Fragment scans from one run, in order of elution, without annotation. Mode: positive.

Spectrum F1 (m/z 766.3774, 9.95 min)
s [above 25% of base peak]: 103.075 766.367 | m [5-25%]: 89.060 104.077 129.070 133.086 147.046 147.102 148.099 151.086 152.091 173.097 191.127 222.097 225.045 232.116 237.079 407.223 451.241 495.279 670.759 763.892

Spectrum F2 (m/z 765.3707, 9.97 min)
s [above 25% of base peak]: 103.076 765.367 | m [5-25%]: 117.090 147.047 147.102 151.082 173.098 217.124 477.264 495.275 521.282 763.387 | w [below 5%]: 147.066 149.086 240.086 267.101 275.145 379.183 451.249 627.348 685.347 698.364

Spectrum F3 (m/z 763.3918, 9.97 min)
s [above 25% of base peak]: 103.075 147.101 151.084 173.096 225.042 | m [5-25%]: 104.078 115.076 145.066 147.046 191.070 195.111 221.081 239.094 240.090 266.998 299.059 355.071 521.293 565.327 686.358 729.384 763.384

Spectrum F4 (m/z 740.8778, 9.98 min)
s [above 25% of base peak]: 103.075 147.103 151.085 173.097 191.073 225.042 389.211 738.035 738.695 | m [5-25%]: 104.080 147.048 177.037 188.096 223.069 239.097 299.060 355.067 359.034 407.223 429.087 739.351 740.880

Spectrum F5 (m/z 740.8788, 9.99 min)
s [above 25% of base peak]: 103.075 147.101 149.047 151.085 173.100 195.110 225.043 738.356 | m [5-25%]: 129.070 167.056 189.094 207.085 221.085 237.081 299.060 407.220 495.271 539.304 583.333 715.361 739.031 739.355

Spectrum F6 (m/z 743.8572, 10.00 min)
s [above 25% of base peak]: 743.856 | m [5-25%]: 103.075 147.100 151.087 173.098 239.095 | w [below 5%]: 147.067 149.051 167.055 168.113 221.085 225.045 237.075 287.143 305.150 363.194 389.207 407.220 435.241 495.284 731.294 741.378

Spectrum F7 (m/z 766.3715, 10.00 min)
s [above 25% of base peak]: 766.368 | m [5-25%]: 101.045 103.077 147.103 149.041 160.090 172.099 173.098 193.108 221.087 237.084 239.135 240.098 345.197 390.219 495.274 525.343 583.331 627.305 743.401 763.390 764.384

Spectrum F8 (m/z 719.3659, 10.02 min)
s [above 25% of base peak]: 103.076 147.101 221.084 | m [5-25%]: 129.072 147.047 149.043 151.083 173.095 177.038 177.112 191.130 195.110 207.035 225.041 239.095 264.269 299.060 355.071 359.030 362.028 407.225 431.082

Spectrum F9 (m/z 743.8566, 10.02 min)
s [above 25% of base peak]: 103.074 743.857 | m [5-25%]: 147.101 151.083 226.043 239.096 671.336 715.351 | w [below 5%]: 147.043 147.067 149.044 173.099 199.089 207.029 219.118 221.080 237.078 345.183 359.023 365.172 451.248 611.258

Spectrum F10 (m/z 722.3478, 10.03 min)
s [above 25% of base peak]: 103.075 722.342 | m [5-25%]: 147.047 147.102 149.049 151.085 167.055 173.098 207.031 299.069 356.072 433.242 495.285 685.364 | w [below 5%]: 102.068 142.936 199.092 222.077 239.094 285.006 319.176 720.280

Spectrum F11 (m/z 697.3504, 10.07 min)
s [above 25% of base peak]: 103.076 147.047 147.065 147.104 149.045 151.085 239.093 363.200 433.235 671.315 | m [5-25%]: 133.087 173.097 191.128 221.088 225.042 227.024 299.062 311.095 345.179 355.070 694.661 695.672

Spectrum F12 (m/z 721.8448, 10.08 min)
s [above 25% of base peak]: 721.842 | m [5-25%]: 103.076 142.941 147.046 147.101 151.083 173.102 183.104 221.086 225.045 226.042 237.081 239.093 240.096 389.208 451.248 565.481 597.304 670.456 685.380 691.833 715.282

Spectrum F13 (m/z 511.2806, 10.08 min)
s [above 25% of base peak]: 142.939 | m [5-25%]: 95.089 111.045 126.073 143.936 148.119 149.069 161.132 166.099 172.100 173.130 186.116 208.115 224.996 255.158 260.181 262.251 263.256 363.794 381.804 451.233 509.266

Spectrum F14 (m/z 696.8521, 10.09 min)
s [above 25% of base peak]: 103.074 147.100 149.043 221.084 225.045 239.097 299.064 | m [5-25%]: 104.080 147.047 173.097 191.072 341.017 345.184 355.072 359.024 360.024 363.193 407.225 429.091 599.209 627.299 695.336

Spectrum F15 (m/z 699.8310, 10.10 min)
s [above 25% of base peak]: 699.830 | m [5-25%]: 103.076 147.100 173.099 239.095 | w [below 5%]: 147.062 207.028 221.086 225.048 237.078 249.075 299.060 319.185 364.189 407.223 495.268 597.293 628.309 643.239 671.321 696.390

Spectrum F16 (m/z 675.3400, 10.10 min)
s [above 25% of base peak]: 103.075 147.048 147.101 149.046 167.056 195.105 207.088 221.086 222.092 237.079 238.076 239.094 251.057 299.061 309.288 319.170 355.064 359.028 360.020 363.196 477.260 599.237

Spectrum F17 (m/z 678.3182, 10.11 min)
s [above 25% of base peak]: 678.318 | m [5-25%]: 103.076 147.064 149.045 150.048 225.041 226.043 237.077 238.079 239.095 363.193 627.289 660.266 671.323 671.981 673.250 | w [below 5%]: 151.041 164.091 223.088 451.237 628.299 630.218

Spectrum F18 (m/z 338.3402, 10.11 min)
s [above 25% of base peak]: 88.074 97.103 102.091 106.027 109.077 111.079 114.091 116.102 130.152 139.109 145.150 153.170 157.067 184.109 194.195 198.194 213.106 238.152 241.104 254.162 336.187 338.337

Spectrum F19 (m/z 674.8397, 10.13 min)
s [above 25% of base peak]: 103.021 103.075 145.067 147.053 147.104 149.045 151.086 167.056 177.040 177.111 195.051 221.083 225.041 239.094 355.064 363.200 391.214 407.216 583.270 642.340 671.980 673.231

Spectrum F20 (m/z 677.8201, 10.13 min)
s [above 25% of base peak]: 677.820 | m [5-25%]: 103.075 149.047 151.083 167.058 239.093 240.093 628.280 672.326 | w [below 5%]: 89.064 115.074 117.090 147.105 173.102 221.084 225.041 249.075 266.997 293.205 299.059 355.065 477.269

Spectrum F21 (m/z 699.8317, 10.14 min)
s [above 25% of base peak]: 699.830 | m [5-25%]: 103.074 124.079 149.045 151.084 167.059 173.100 188.779 216.867 227.204 241.091 254.140 275.143 299.057 309.273 363.177 429.277 433.244 451.244 496.273 522.305 669.448

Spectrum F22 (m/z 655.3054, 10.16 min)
s [above 25% of base peak]: 655.303 | m [5-25%]: 103.076 119.098 124.085 147.049 147.070 147.102 149.046 167.058 221.087 225.046 237.081 283.139 323.106 356.070 597.240 612.896 629.214 641.265 641.335 643.263 | w [below 5%]: 628.305

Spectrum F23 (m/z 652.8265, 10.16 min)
s [above 25% of base peak]: 103.075 147.103 149.045 207.033 221.081 239.097 359.024 | m [5-25%]: 147.064 151.089 167.054 177.111 225.040 235.024 237.079 253.158 323.101 327.175 358.069 615.158 627.293 643.251 649.998

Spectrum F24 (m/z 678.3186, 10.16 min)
s [above 25% of base peak]: 103.076 678.321 | m [5-25%]: 142.941 147.071 147.100 173.097 175.049 221.089 222.086 231.115 239.097 275.139 285.004 292.994 299.062 320.186 359.017 389.204 408.229 597.278 648.326 675.462

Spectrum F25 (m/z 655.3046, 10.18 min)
s [above 25% of base peak]: 655.304 | m [5-25%]: 103.077 149.047 225.039 239.095 299.063 319.173 | w [below 5%]: 145.073 147.066 147.102 151.089 199.097 207.032 240.097 291.994 309.286 359.036 363.204 389.205 523.241 597.226 597.266

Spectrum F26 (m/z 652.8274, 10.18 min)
s [above 25% of base peak]: 101.071 103.075 104.081 147.067 149.044 150.045 167.054 191.072 221.085 225.040 237.080 239.094 246.122 253.057 285.003 295.104 299.065 319.171 355.063 363.194 407.218 628.301

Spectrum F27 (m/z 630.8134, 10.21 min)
s [above 25% of base peak]: 60.956 87.045 103.077 133.086 147.100 149.044 167.055 177.100 221.083 225.042 237.083 239.096 299.075 345.188 360.035 437.248 467.091 541.121 553.287 583.276 584.293 627.232

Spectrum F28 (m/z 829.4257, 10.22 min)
s [above 25% of base peak]: 103.077 146.883 163.064 172.092 191.076 207.086 221.083 224.281 237.175 249.080 251.113 258.111 275.143 282.105 285.013 297.195 346.194 670.452 677.321 773.322 817.409 827.064

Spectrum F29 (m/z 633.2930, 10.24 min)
s [above 25% of base peak]: 149.043 633.291 | m [5-25%]: 147.072 148.112 150.044 165.080 167.054 208.101 221.085 222.074 223.071 237.080 239.097 240.083 241.036 406.079 525.199 577.278 627.298 628.400 629.216 631.119

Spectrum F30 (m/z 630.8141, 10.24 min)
s [above 25% of base peak]: 103.079 133.061 147.047 148.063 149.061 151.093 178.106 225.042 251.116 267.012 300.061 311.104 319.166 345.191 389.213 459.180 536.453 569.235 597.337 600.237 614.266 627.241

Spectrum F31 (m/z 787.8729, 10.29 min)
s [above 25% of base peak]: 787.879 | m [5-25%]: 103.077 115.081 133.068 147.102 151.093 230.107 237.079 238.081 263.115 281.078 290.156 301.057 355.074 569.257 589.287 613.409 671.472 671.956 701.496 744.884 785.885

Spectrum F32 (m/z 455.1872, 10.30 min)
s [above 25% of base peak]: 455.188 | m [5-25%]: 91.052 93.073 101.069 109.098 141.124 148.061 165.117 172.099 173.077 173.096 181.151 186.111 240.044 244.161 254.106 273.154 287.032 371.220 392.394 394.686 453.409

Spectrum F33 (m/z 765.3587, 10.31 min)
s [above 25% of base peak]: 765.362 | m [5-25%]: 103.074 117.092 129.069 147.049 149.047 150.064 172.100 181.073 209.025 225.039 238.082 250.077 301.861 456.169 612.391 648.927 649.973 699.118 727.353 757.876 763.693

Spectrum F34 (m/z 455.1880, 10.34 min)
s [above 25% of base peak]: 455.190 | m [5-25%]: 121.028 129.103 145.100 163.105 172.095 186.122 188.080 192.022 245.225 251.129 255.257 259.128 265.173 271.983 288.151 333.147 336.148 347.083 401.137 439.242 453.377

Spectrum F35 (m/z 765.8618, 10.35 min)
s [above 25% of base peak]: 765.863 | m [5-25%]: 103.075 104.081 133.020 147.071 147.104 176.063 177.046 197.052 257.157 258.990 268.117 268.997 275.136 299.064 363.201 370.091 555.280 761.318 762.871 764.023 764.322

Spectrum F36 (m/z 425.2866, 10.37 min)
s [above 25% of base peak]: 425.287 | m [5-25%]: 87.047 90.979 101.062 151.115 172.100 173.099 177.057 179.124 186.111 217.022 254.102 254.156 255.104 255.168 281.128 302.255 365.166 365.196 412.297 422.441 423.363

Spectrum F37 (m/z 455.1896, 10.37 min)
s [above 25% of base peak]: 455.187 | m [5-25%]: 97.101 107.086 111.048 117.054 161.097 172.099 182.154 191.177 226.215 239.093 255.104 287.167 289.074 300.281 307.190 318.002 318.063 348.214 398.181 452.257 453.210

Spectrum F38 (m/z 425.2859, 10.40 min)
s [above 25% of base peak]: 425.288 | m [5-25%]: 86.098 100.076 101.069 139.095 145.084 166.985 168.984 172.093 173.109 174.994 181.074 192.102 213.118 231.058 239.013 254.101 258.130 270.313 273.263 322.157 400.191

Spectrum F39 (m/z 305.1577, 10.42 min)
s [above 25% of base peak]: 305.157 | m [5-25%]: 87.049 107.086 113.062 120.057 123.077 129.073 146.084 162.109 163.108 183.094 184.896 197.094 201.080 208.127 213.092 219.128 246.082 286.114 303.146 303.181 303.262

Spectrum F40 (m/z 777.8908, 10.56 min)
s [above 25% of base peak]: 103.074 147.105 151.088 173.098 175.062 221.083 345.190 | m [5-25%]: 147.061 167.056 177.099 195.112 233.132 239.092 243.122 280.778 301.160 347.261 360.021 363.224 407.230 525.350 547.782

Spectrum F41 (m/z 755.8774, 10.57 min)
s [above 25% of base peak]: 103.074 147.048 147.101 172.095 173.097 239.097 487.076 | m [5-25%]: 115.077 147.067 151.089 160.092 191.130 221.085 225.041 241.126 251.116 302.158 429.086 496.311 585.068 745.314 750.593

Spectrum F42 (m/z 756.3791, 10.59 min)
s [above 25% of base peak]: 103.076 130.074 147.100 148.102 149.050 151.086 172.096 207.104 210.105 221.085 239.093 249.079 254.099 389.219 395.176 433.243 451.249 457.138 495.271 507.258 720.737 733.997

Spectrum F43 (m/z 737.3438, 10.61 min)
s [above 25% of base peak]: 737.344 | m [5-25%]: 103.073 104.083 115.079 119.050 149.044 175.134 189.102 190.853 209.123 210.105 239.094 265.037 301.059 301.079 357.066 426.860 522.229 539.299 733.684 734.349 734.772

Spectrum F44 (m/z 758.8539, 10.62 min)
s [above 25% of base peak]: 103.075 254.101 758.857 | m [5-25%]: 131.075 145.071 147.103 149.042 151.084 172.099 173.097 190.126 194.041 204.153 240.099 299.066 301.060 312.092 348.815 364.801 479.279 704.021 718.305

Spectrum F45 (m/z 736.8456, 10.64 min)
s [above 25% of base peak]: 103.074 736.846 | m [5-25%]: 147.052 147.103 151.085 197.074 209.014 221.083 222.092 232.129 239.094 241.089 275.130 359.028 407.224 451.256 532.345 539.281 673.288 719.024 734.007 734.695

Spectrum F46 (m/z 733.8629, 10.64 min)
s [above 25% of base peak]: 103.076 147.102 149.046 221.087 299.056 363.197 407.226 | m [5-25%]: 77.008 125.077 147.063 150.049 153.104 167.050 186.125 197.787 283.041 295.106 324.105 597.370 643.255 729.316 729.423

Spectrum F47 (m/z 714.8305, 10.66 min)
s [above 25% of base peak]: 714.830 | m [5-25%]: 89.059 103.077 116.085 117.018 138.080 147.066 168.107 221.087 225.041 237.087 239.100 284.143 299.061 345.193 371.105 380.087 433.232 477.262 514.353 703.304 711.461

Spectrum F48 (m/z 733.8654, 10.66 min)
s [above 25% of base peak]: 89.062 103.076 133.075 147.106 148.049 148.105 148.982 171.912 173.100 185.088 189.091 190.123 195.050 198.994 221.085 225.049 239.100 283.145 286.029 295.103 626.449 732.314

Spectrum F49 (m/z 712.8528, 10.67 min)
s [above 25% of base peak]: 87.046 103.073 104.078 109.075 147.101 147.136 149.046 166.135 172.105 183.049 190.123 199.096 205.086 210.111 239.095 241.046 363.196 487.070 612.903 650.932 672.158 711.320

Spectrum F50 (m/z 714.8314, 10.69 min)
s [above 25% of base peak]: 103.075 714.831 | m [5-25%]: 89.060 149.045 151.049 151.085 171.087 203.070 221.089 225.045 226.047 233.172 252.021 451.247 459.283 583.299 597.302 615.120 627.289 672.324 701.250 712.427

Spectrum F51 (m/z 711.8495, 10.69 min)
s [above 25% of base peak]: 103.076 115.082 147.044 147.100 147.129 149.045 225.044 239.096 | m [5-25%]: 87.045 173.096 221.087 251.063 261.010 279.195 312.176 351.218 419.286 451.245 485.147 534.968 627.300 710.324

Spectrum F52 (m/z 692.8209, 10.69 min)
s [above 25% of base peak]: 692.817 | m [5-25%]: 89.060 103.080 108.016 145.067 191.127 195.059 207.087 221.089 222.887 225.047 227.039 232.120 240.095 290.150 300.064 318.141 358.059 363.201 554.372 557.184 596.598

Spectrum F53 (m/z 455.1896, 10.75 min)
s [above 25% of base peak]: 455.190 | m [5-25%]: 144.101 156.075 156.976 164.117 173.053 186.117 195.081 203.019 204.063 209.098 214.127 217.099 226.143 226.212 229.113 235.016 287.157 327.140 370.087 390.334 453.318

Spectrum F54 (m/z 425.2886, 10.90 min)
s [above 25% of base peak]: 425.289 | m [5-25%]: 87.040 170.126 172.100 173.014 173.101 173.137 181.120 188.094 200.030 220.112 224.035 232.123 233.112 240.087 255.100 257.103 357.194 368.014 369.083 395.271 423.199

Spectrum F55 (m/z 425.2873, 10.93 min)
s [above 25% of base peak]: 425.288 | m [5-25%]: 80.946 87.043 101.071 111.050 160.085 162.050 169.005 172.096 193.043 194.072 201.041 217.102 254.104 255.089 258.143 316.201 368.391 380.219 399.293 408.150 423.262

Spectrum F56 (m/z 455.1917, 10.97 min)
s [above 25% of base peak]: 455.191 | m [5-25%]: 144.099 162.925 182.052 188.078 193.010 202.107 205.009 216.128 223.092 241.074 245.113 271.174 273.145 285.163 286.739 327.231 335.212 372.106 373.192 373.230 388.266

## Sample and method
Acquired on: maXis
Study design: Background analysis of catchall buccal swabs, run without human sample material, to characterise chemical background from the swab itself. Swab extracts and zero-volume injections were analysed by positive-mode LC-MS/MS.
This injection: run type: blank; method: C18 reversed phase, positive mode, LC-MS/MS, maXis Impact
Study: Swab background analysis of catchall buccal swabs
